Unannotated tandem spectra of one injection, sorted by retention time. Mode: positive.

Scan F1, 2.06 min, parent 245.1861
86.0996=999
185.0353=155
187.0852=281
198.1290=872
199.1807=605

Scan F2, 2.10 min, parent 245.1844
85.0266=207
86.0947=135
107.0663=137
109.0971=110
114.0989=121
132.0241=130
135.0756=135
227.1682=90
243.1294=112
245.1820=999

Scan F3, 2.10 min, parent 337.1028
158.9694=105
167.1424=95
177.0656=88
188.0723=119
261.1566=225
266.0958=112
278.0961=104
299.2129=88
320.2996=90
337.0994=999

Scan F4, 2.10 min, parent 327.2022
89.0590=862
149.0581=645
171.1120=500
173.0864=507
177.1125=999
221.1360=540
225.0174=459
253.1317=588
281.1501=524
325.1235=556

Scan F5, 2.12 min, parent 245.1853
86.0956=999
97.0647=492
100.5366=127

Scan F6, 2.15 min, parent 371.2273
147.0682=165
173.0961=155
179.1767=125
220.1071=217
265.1287=140
287.1623=105
328.2018=165
360.2163=119
369.1254=127
371.2302=999

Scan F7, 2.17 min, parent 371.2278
157.0840=116
177.1105=539
178.1169=124
219.2118=145
221.1475=206
222.0941=133
283.1750=151
355.1925=160
369.1724=191
371.2295=999

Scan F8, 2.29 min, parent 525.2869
202.1417=57
248.1143=93
251.0894=128
253.1002=87
283.1382=53
338.1085=66
393.2102=103
523.1775=87
523.2668=80
525.2912=999

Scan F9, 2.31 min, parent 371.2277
89.0602=303
133.0846=487
134.0849=133
177.1120=442
265.1666=106
277.1003=125
277.2157=112
283.1764=213
355.1620=102
371.2252=999

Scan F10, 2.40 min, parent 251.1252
132.1043=469
215.1187=896
227.0591=384
227.0931=282
228.1044=581
233.1266=999
247.0907=478
249.1451=410

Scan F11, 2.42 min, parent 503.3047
89.0601=321
133.0851=505
156.0825=301
177.1107=370
193.0851=180
197.0594=180
283.1729=493
371.1793=175
501.1635=195
503.3097=999

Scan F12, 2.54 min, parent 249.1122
111.0821=999
124.0838=704
129.0541=563
135.1162=858
161.0630=845
171.1153=884
186.0605=628
188.0831=948
232.1274=551
237.0267=641

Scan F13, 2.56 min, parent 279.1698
120.0830=343
121.0850=233
166.0940=346
167.0889=248
167.1451=306
182.0206=233
193.0595=251
243.1543=299
246.1185=281
279.1717=999

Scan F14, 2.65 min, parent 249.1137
146.0723=127
159.0811=161
173.0990=92
199.0735=221
208.0609=120
221.1146=133
223.0287=131
227.1018=167
233.0740=204
249.1155=999

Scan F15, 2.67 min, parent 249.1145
131.0902=490
151.0363=503
160.0527=470
174.0726=568
189.0456=711
204.0768=849
205.0874=999
207.0598=503
233.0708=796
240.1108=587

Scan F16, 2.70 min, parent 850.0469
175.9910=71
225.9326=61
323.9595=74
563.9727=108
606.2224=149
675.9755=159
676.9749=52
807.9996=999
809.0047=217
850.0517=360

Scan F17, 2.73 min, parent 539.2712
177.1192=59
190.0149=75
215.0614=55
261.1140=59
280.1469=59
343.1014=73
368.9688=57
481.2682=92
507.4988=57
539.2679=999

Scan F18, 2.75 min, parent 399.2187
130.0679=459
205.1092=540
219.0958=488
228.1656=562
233.0772=511
251.1255=555
371.2261=932
372.2220=999
397.1970=577
399.2175=888

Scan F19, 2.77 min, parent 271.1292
207.0520=311
211.2052=211
229.2137=273
233.0647=422
240.2315=192
249.1111=208
251.0833=263
252.0906=181
269.0905=190
271.1306=999

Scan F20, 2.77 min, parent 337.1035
111.0430=97
179.0555=82
181.0515=112
185.1205=98
204.0839=95
248.0278=83
249.0997=78
274.1701=163
335.1366=97
337.1067=999

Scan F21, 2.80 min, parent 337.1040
84.0461=63
133.0842=85
203.0771=65
225.0812=63
231.1300=64
265.1633=63
319.1072=64
319.1678=76
331.2095=82
337.1036=999

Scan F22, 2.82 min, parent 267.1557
109.0628=55
159.0812=77
170.0722=54
189.0910=56
221.1247=64
231.0964=81
231.1349=92
249.1124=999
250.1149=254
267.1562=270

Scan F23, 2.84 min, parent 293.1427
175.0381=447
189.0329=404
190.0500=447
201.1132=489
207.0476=595
233.0692=787
251.0797=999
271.1355=617
276.1252=624
291.0724=609

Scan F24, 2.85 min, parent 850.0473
228.9109=73
451.9460=110
543.9489=82
563.9718=71
575.1959=74
583.9615=69
675.9688=72
808.0018=999
809.0078=301
850.0504=224

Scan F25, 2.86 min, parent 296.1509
111.1199=732
177.1214=558
209.0274=549
261.1195=566
261.2233=599
267.1827=549
272.1324=616
275.2554=999
277.1491=991
280.0648=599

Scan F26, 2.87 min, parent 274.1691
91.0634=424
107.0854=242
120.0430=161
133.0861=620
137.1278=207
183.9898=172
201.0090=232
215.1807=267
216.9238=277
274.1679=999

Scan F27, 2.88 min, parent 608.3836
133.0851=200
177.1061=131
323.1465=79
591.3583=161
592.3531=68
605.2281=57
605.2805=108
606.2255=92
606.2753=77
608.3890=999

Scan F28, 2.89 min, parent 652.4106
89.0623=138
131.0720=181
133.0866=283
197.1250=128
255.0986=125
271.1136=120
309.1909=160
591.3481=125
635.3774=332
652.4180=999

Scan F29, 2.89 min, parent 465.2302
141.0552=276
185.0643=305
267.9999=255
280.1553=305
360.1985=230
435.1933=234
455.3582=217
463.2047=238
463.2530=334
465.2276=999

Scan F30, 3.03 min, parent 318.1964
89.0591=999
108.0760=228
131.0468=211
133.0866=883
167.0364=218
177.1149=732
224.9903=221
227.0169=208
243.1560=221
299.1462=241

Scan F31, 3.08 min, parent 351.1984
89.0578=719
118.0825=271
133.0836=999
176.0977=249
177.1132=747
236.1401=280
277.0832=233
283.1698=249
317.1259=246
347.1778=243

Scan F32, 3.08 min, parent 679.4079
89.0589=256
133.0842=158
177.1117=289
221.1365=204
265.1650=199
281.1358=111
353.2134=306
473.0851=109
529.3191=140
679.4152=999

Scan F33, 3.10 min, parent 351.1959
109.0633=809
133.0856=769
134.0854=659
139.1116=719
189.1138=999
239.1262=479
291.1584=490
327.1614=589
335.1450=659
349.1580=659

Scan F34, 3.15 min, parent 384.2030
89.0578=556
124.0543=227
133.0846=999
177.1122=409
199.1258=236
221.1378=412
225.1696=196
305.1773=181
323.1772=190
384.1983=259

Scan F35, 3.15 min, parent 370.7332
89.0584=853
103.0420=307
133.0856=999
177.1116=329
207.1418=359
221.1364=333
327.1970=329
333.2069=296
354.1920=359
369.1837=322

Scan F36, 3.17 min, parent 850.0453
211.1178=78
223.0942=76
245.9469=87
543.9512=95
563.9697=162
808.0064=999
808.9973=270
847.4635=96
848.4423=103
850.0485=351

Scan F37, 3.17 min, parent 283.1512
127.1515=624
167.1437=645
189.0912=624
205.0163=853
205.1874=801
225.2703=676
247.2439=999
265.1094=676
265.1377=604
265.2470=624

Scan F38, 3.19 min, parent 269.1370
125.0592=216
157.0625=275
185.1858=193
209.1126=578
229.2185=475
232.1392=232
245.0429=193
253.1963=239
267.1273=222
269.1370=999

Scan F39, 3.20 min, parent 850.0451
138.0507=58
191.1123=56
258.0593=53
294.9927=55
312.0250=66
543.9825=92
675.9680=79
808.0035=999
809.0190=169
850.0461=361

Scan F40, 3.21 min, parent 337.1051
119.0891=92
123.0392=153
173.0798=82
189.0855=104
191.0926=101
201.1094=79
251.0867=101
259.1222=82
335.1797=485
337.1029=999

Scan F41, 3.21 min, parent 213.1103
132.0953=102
213.1080=999

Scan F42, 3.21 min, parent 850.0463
452.9394=84
482.9895=64
543.9603=119
655.9884=73
675.9694=113
676.0141=67
808.0051=999
809.0048=244
848.4453=94
850.0514=284

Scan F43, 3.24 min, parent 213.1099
131.9304=131
149.0610=127
150.0574=178
187.1246=116
213.1087=999

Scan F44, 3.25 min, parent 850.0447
248.9146=117
299.9384=74
563.9690=101
675.9865=192
807.9993=999
808.9982=201
847.4401=124
847.4715=101
848.4629=70
850.0397=319

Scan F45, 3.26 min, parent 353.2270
295.1599=94
301.1690=98
308.0806=117
308.1061=100
326.1234=123
331.2210=100
335.1558=82
351.2102=209
351.2442=186
353.2289=999

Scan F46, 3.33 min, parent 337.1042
165.0032=67
166.0903=56
176.0724=62
229.1518=79
241.0885=64
263.1869=88
277.0946=82
302.2149=65
304.1964=61
337.1047=999

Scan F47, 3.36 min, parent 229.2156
97.0684=174
121.1000=215
149.0607=153
181.9549=112
184.1696=332
185.1743=115
193.1235=64
211.1072=243
211.1684=87
229.2175=999

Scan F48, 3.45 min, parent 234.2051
151.0776=154
153.9187=91
173.0805=131
186.1835=163
229.9904=150
234.2015=999

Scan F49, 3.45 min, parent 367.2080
89.0586=220
189.0741=260
222.9516=245
249.1538=227
251.1264=303
279.1489=227
298.1725=209
349.2316=245
365.1380=913
365.1902=999

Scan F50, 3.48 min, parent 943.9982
125.0551=90
160.1175=84
167.0767=114
217.1287=79
269.1338=76
349.1632=88
403.2411=93
408.2629=88
631.1503=80
943.9921=999

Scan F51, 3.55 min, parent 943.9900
83.0501=173
173.1246=170
198.1201=198
201.1259=185
244.1672=167
293.1692=175
340.8307=206
435.1639=162
635.2606=165
943.9867=999

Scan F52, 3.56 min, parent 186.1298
79.0209=331
81.0656=169
102.0570=203
123.1189=219
141.1307=243
159.9645=206
161.9714=169
163.1080=314
181.1194=162
186.1314=999

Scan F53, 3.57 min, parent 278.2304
139.0503=76
166.0847=110
193.1206=89
199.1315=50
205.0874=81
219.2109=95
223.0963=100
243.2093=87
251.0765=86
278.2285=999

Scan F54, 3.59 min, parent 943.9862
93.0701=102
183.1141=105
185.1292=102
201.1017=90
221.1255=90
277.1830=105
385.1477=108
425.1263=96
517.0970=134
943.9935=999

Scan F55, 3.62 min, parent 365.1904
165.0930=366
167.0728=394
207.1290=361
249.1021=344
274.1892=411
307.1499=489
311.1674=361
332.1699=394
363.2120=577
365.1918=999

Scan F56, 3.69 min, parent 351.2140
120.0928=201
182.0871=129
235.1078=155
251.1376=134
269.2026=144
289.1793=188
306.1910=144
329.3212=152
349.1985=420
351.2100=999

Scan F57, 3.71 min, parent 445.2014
89.0541=82
123.0764=95
133.0783=161
155.1001=131
197.1037=95
207.1424=91
217.0860=92
266.1584=109
443.2449=102
445.2074=999

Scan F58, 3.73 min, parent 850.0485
183.0598=58
319.9238=61
335.1871=67
563.9819=58
564.9660=60
655.9749=75
675.9816=94
808.0054=999
809.0075=226
850.0496=293

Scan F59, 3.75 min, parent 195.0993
177.0506=108
195.0994=999

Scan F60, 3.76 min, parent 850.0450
193.1210=76
229.1145=68
253.1570=73
319.9409=72
563.9717=75
655.9778=74
675.9777=186
808.0046=999
808.9992=367
850.0568=368

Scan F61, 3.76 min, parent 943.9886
195.0999=242
208.0728=222
247.1313=200
279.1789=206
289.1526=268
355.0325=287
550.1668=229
757.4937=213
783.4020=216
943.9976=999

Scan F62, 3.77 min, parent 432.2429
133.0815=196
139.1133=431
149.0190=232
167.0779=246
227.1369=189
238.1430=232
276.1382=269
359.2532=193
396.2123=232
432.2373=999

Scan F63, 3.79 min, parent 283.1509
159.1148=34
181.1572=66
215.1349=42
225.2219=120
227.1953=46
237.1519=35
243.2386=36
247.2409=48
281.1684=61
283.1501=999

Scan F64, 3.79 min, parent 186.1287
121.0994=171
141.1239=98
149.1311=113
163.1128=414
165.1112=177
168.1008=203
169.1183=999
170.0536=136
181.1241=321
186.1317=434

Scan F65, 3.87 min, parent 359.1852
87.0458=140
97.0230=96
100.1148=88
156.0353=113
172.1357=108
187.1447=84
195.0334=124
295.1903=155
357.2720=88
359.1844=999

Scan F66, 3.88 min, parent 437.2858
101.0996=192
133.0848=261
136.0807=189
217.1423=176
251.1651=272
322.2138=176
363.1634=176
435.2368=245
435.2742=517
437.2871=999

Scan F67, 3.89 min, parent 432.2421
133.0836=227
177.1120=291
213.1462=152
239.1431=148
240.1083=180
296.1296=159
304.1266=186
342.1598=171
414.2384=602
432.2400=999

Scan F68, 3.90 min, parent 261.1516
97.0644=96
107.0876=94
149.1332=86
159.1192=159
162.0325=98
185.1432=79
203.1274=312
215.0697=76
243.1399=999
244.1449=129

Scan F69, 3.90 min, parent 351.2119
97.0603=599
149.0959=564
207.1198=869
209.1162=599
258.1671=576
265.1530=634
327.0508=670
327.1563=822
349.1956=999
349.2349=634

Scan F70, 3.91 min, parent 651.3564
91.0530=31
162.0997=52
173.1292=50
239.1642=33
289.1993=35
291.1625=45
305.2184=31
443.2206=31
497.1841=31
651.3594=999

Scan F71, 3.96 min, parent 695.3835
139.1144=103
193.1050=91
201.1253=74
258.1488=69
281.1782=91
312.1535=63
315.8429=64
351.2076=64
413.2292=79
695.3796=999

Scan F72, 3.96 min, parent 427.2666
104.0413=101
123.0408=91
153.0583=104
209.1147=77
261.1369=117
275.0334=80
377.2297=126
384.2883=79
425.2449=126
427.2659=999

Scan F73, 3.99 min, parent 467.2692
93.0243=177
131.0780=191
143.0668=160
169.1231=238
379.1961=180
448.2428=185
452.2521=174
465.2438=324
465.3063=327
467.2665=999

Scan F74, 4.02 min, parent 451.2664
89.0586=168
199.0887=139
245.1530=148
259.1172=145
292.1985=136
309.1626=132
335.1798=346
386.2140=145
449.2678=393
451.2693=999

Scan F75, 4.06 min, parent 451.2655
146.0940=215
179.0653=248
228.1316=212
243.1304=225
245.1445=248
393.2148=307
448.3053=235
449.2199=274
449.2522=278
451.2600=999

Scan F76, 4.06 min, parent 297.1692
80.9483=255
89.0562=197
178.1261=200
180.0798=190
189.0403=303
193.1960=226
209.1875=266
237.2090=197
295.1523=255
297.1690=999

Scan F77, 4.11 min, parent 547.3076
83.0841=274
129.9783=245
131.0512=234
262.1107=490
283.1733=252
285.1504=523
369.2166=249
526.9915=252
545.3100=417
547.3131=999

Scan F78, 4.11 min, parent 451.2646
103.0560=125
133.0858=89
146.0867=110
183.0983=95
225.1043=163
249.1497=131
309.1591=185
435.2792=103
449.2491=349
451.2653=999

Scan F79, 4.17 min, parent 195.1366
93.0721=999
111.0834=409
113.0674=545
149.1335=568
153.9511=454
171.0358=91

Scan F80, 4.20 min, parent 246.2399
111.0790=224
124.0846=492
156.0963=162
163.0224=159
167.1487=179
174.1196=162
244.1118=142
246.2419=999

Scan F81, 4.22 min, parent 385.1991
95.0821=67
139.1112=72
157.1190=81
175.1498=85
321.2072=128
350.1602=112
370.1774=91
373.2480=67
383.2128=80
385.2009=999

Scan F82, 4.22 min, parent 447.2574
99.0448=92
125.0980=59
175.0778=61
185.1539=54
267.0686=58
284.1455=55
331.2038=59
333.1721=59
351.1169=58
447.2552=999

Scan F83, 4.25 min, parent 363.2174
115.0418=336
184.1081=347
193.1034=413
211.1093=341
233.1648=306
267.1508=336
271.1728=566
317.1754=668
327.1588=413
345.2146=999

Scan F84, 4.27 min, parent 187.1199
95.0850=320
128.0910=136
141.0898=87
142.0916=141
145.9303=95
159.1040=125
163.9597=149
169.9781=198
181.9468=217
187.1224=999

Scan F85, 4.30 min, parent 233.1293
95.0482=107
97.0977=65
105.0351=107
215.0937=87
216.8758=20
217.1402=999
217.9390=26
217.9893=42
218.0954=26
218.1382=70

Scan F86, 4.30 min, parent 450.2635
146.0341=316
172.1330=312
199.1339=390
227.1291=289
233.0685=348
239.1241=999
319.1965=312
361.0859=312
415.2263=697
433.2429=293

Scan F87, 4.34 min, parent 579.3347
111.0803=38
156.0732=42
221.1375=47
299.1636=67
300.1677=35
301.1600=40
576.3781=67
577.2934=54
577.3314=105
579.3309=999

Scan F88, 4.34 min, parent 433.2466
189.1138=197
227.1302=679
233.0780=269
245.1309=541
300.1060=200
312.1798=200
372.1355=218
397.2192=206
415.2310=999
433.2508=640

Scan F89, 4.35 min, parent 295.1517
99.0773=221
111.0792=174
123.0435=137
163.1174=123
219.2181=146
233.1588=121
237.2214=207
257.1855=158
277.1056=153
295.1512=999

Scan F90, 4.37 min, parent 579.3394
104.0738=314
133.0856=999
177.1161=401
189.0788=384
224.1293=436
238.1622=327
283.1627=427
299.1596=419
360.0045=297
577.3424=528

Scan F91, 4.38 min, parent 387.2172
125.1019=110
181.1220=97
193.1253=93
221.1173=93
266.2418=93
284.2613=309
285.2657=103
323.2073=94
359.1562=119
387.2148=999

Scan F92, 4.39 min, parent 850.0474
177.0967=114
221.1291=120
245.1573=135
379.1245=110
419.1645=102
543.9587=150
675.9751=150
808.0042=999
809.0043=291
850.0423=518

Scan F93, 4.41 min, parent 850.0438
245.9307=103
359.9462=83
451.9594=131
563.9579=99
675.9893=118
695.9852=89
807.9977=999
808.9922=268
809.0384=150
850.0423=336

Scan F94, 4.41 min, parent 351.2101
99.0815=92
184.1074=115
212.0735=69
261.1421=150
292.1655=99
301.1038=67
327.1630=97
328.1782=102
349.1935=63
351.2107=999

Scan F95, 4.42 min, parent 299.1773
145.0871=342
231.0187=335
238.2161=384
239.2424=587
241.0903=440
254.9669=398
257.2495=824
273.1080=475
281.1752=999
294.9937=321

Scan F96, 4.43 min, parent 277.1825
91.0530=192
137.0115=177
191.1906=146
193.0959=299
205.0932=225
233.1293=630
235.1196=158
242.0794=225
243.1475=168
259.1683=999

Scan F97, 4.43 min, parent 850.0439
451.2287=108
452.9468=133
537.2310=95
543.9470=96
563.9722=87
564.9749=93
675.9758=127
807.9983=999
809.0178=321
850.0475=467

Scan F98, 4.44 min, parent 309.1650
97.1067=246
165.0896=200
205.1187=293
223.1343=200
225.0758=203
235.2391=200
239.0869=263
251.2297=210
291.2041=430
309.1653=999

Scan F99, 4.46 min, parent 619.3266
144.0707=224
165.0934=209
166.0818=248
221.1294=175
227.1215=248
233.1509=177
289.1813=196
333.2147=206
457.2772=451
619.3210=999

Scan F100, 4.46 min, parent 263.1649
105.0702=93
175.1273=113
177.1326=114
189.1194=113
217.1138=999
218.1158=145
218.1365=121
219.1093=87
219.1417=88
263.1661=369

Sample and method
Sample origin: Homo sapiens
Acquired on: maXis
Preparation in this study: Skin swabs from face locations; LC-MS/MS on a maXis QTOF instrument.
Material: facial skin swab
Time: day 14, 88 hours after use
Treatment: Colgate facial cleanser
Title: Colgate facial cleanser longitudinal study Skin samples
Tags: Facial cleanser, skin, temporal
